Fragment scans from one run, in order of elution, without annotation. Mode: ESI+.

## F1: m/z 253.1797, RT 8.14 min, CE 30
68.3134=100 | 99.4887=93 | 168.9536=93

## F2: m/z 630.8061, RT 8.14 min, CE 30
99.1032=66 | 123.1169=75 | 140.8636=100 | 202.1068=72

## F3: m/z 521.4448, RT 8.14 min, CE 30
99.8522=96 | 108.0576=92 | 113.9415=100 | 260.2269=75

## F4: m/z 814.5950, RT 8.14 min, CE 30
86.0963=29 | 146.9815=70 | 184.0729=100 | 185.0767=7 | 280.7122=5 |
389.2218=6 | 554.2131=5 | 609.4903=13 | 631.4684=90 | 631.5900=7 |
632.4740=17 | 755.4621=20 | 756.4672=6

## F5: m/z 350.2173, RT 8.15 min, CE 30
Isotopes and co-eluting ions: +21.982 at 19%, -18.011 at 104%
71.3611=100 | 76.2329=93 | 76.3113=83 | 79.8733=96 | 88.4901=91 |
167.5721=99

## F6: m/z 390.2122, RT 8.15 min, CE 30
53.9495=13 | 149.0231=100 | 167.0341=24 | 229.2190=13 | 303.1223=16 |
320.8047=15

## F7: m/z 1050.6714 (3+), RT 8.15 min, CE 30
285.1805=30 | 588.1870=27 | 839.7231=26 | 1050.6771=100

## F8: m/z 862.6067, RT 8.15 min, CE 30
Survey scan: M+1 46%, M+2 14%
124.9999=1 | 184.0733=100 | 185.0766=1 | 804.5528=5

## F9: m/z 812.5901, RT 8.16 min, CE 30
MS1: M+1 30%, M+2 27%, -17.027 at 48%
133.8455=3 | 171.0792=3 | 184.0731=100 | 185.0777=4

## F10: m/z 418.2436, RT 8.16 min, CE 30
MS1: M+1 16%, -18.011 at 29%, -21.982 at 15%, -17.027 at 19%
75.3774=89 | 97.7237=82 | 100.6906=100 | 131.2552=82 | 160.5783=92 |
168.6853=88 | 213.5719=87 | 226.2066=88 | 242.9584=89 | 332.5317=89

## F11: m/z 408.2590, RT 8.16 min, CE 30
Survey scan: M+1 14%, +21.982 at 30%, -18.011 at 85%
81.4226=100 | 124.9831=98 | 135.5225=100 | 209.0189=93

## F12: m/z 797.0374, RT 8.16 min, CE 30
184.0731=100 | 185.0768=22 | 244.2179=7 | 273.1285=7 | 318.7027=7 |
694.3543=9

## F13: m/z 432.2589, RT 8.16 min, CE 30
88.1119=100 | 122.1269=47 | 171.1009=47 | 192.0069=48

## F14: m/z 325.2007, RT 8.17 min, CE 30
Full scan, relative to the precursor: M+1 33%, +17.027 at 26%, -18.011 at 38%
62.0483=82 | 96.9251=86 | 217.2398=100 | 288.8446=84

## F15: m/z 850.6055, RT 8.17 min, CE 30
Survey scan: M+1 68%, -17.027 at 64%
184.0730=100 | 207.9890=4 | 212.0892=4 | 258.0332=4 | 429.9030=5 |
667.4844=7

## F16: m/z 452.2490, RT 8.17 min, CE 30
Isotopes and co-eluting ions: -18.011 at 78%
54.3528=90 | 61.1341=100 | 79.3845=94 | 123.2500=96 | 246.0435=85

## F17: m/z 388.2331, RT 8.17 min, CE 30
57.2137=25 | 88.1121=100 | 120.7451=26 | 122.9372=26 | 152.2544=28 |
276.0446=24

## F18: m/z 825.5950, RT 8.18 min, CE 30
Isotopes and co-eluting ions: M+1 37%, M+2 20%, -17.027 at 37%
105.0700=2 | 146.9817=49 | 184.0732=69 | 185.0766=5 | 367.0984=2 |
487.2142=2 | 621.4896=8 | 643.3661=2 | 643.4695=100 | 643.6070=4 |
767.4577=21

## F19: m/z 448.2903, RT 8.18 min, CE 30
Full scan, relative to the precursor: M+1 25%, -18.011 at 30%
88.1118=100 | 129.9118=25 | 153.0565=25 | 232.8280=26

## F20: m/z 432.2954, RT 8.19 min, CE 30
88.1121=100 | 137.0966=43 | 258.7447=43 | 380.0873=40

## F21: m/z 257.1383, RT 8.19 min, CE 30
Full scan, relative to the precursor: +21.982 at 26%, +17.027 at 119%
214.4995=100

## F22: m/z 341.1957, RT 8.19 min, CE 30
68.1414=87 | 88.7361=96 | 88.7540=100 | 100.5953=95 | 336.1199=93

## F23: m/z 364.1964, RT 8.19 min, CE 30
53.4639=78 | 62.1775=69 | 78.8154=69 | 86.6952=66 | 99.0438=85 |
113.0599=100 | 118.6420=60 | 172.4198=71 | 227.7516=68

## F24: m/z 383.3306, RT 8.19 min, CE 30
52.2552=22 | 70.1009=22 | 308.8945=24 | 383.3302=100

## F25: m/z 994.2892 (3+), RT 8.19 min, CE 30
216.1225=66 | 284.1876=19 | 285.1804=19 | 298.2011=28 | 367.2582=12 |
485.2851=21 | 523.2058=11 | 533.3341=17 | 568.3561=14 | 715.9662=11 |
855.8925=18 | 922.5872=13 | 922.9245=18 | 994.2905=100 | 1342.3628=12 |
1549.9810=14 | 1832.0931=11 | 2830.3872=11

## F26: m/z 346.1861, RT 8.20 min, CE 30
50.9734=100 | 51.4259=71 | 113.0598=96

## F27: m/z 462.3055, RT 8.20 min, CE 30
88.1118=100 | 239.0332=68 | 245.8331=69 | 321.1039=78

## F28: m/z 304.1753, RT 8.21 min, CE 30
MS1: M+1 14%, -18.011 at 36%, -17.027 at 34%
54.8200=87 | 65.1838=88 | 78.3596=79 | 92.9445=100 | 102.3303=95 |
158.3233=79 | 165.5062=79

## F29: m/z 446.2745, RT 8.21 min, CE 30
88.1117=100 | 91.9074=32 | 272.3198=39 | 294.0222=32

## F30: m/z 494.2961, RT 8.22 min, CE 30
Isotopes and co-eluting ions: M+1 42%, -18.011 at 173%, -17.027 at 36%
57.4069=92 | 59.0605=98 | 62.7246=100 | 100.7384=99 | 125.8675=93 |
220.4090=96 | 342.7538=79

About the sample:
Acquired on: Thermo Orbitrap ID-X Tribrid
Method: positive mode lipidomics, C18
Run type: pooled QC
Sample: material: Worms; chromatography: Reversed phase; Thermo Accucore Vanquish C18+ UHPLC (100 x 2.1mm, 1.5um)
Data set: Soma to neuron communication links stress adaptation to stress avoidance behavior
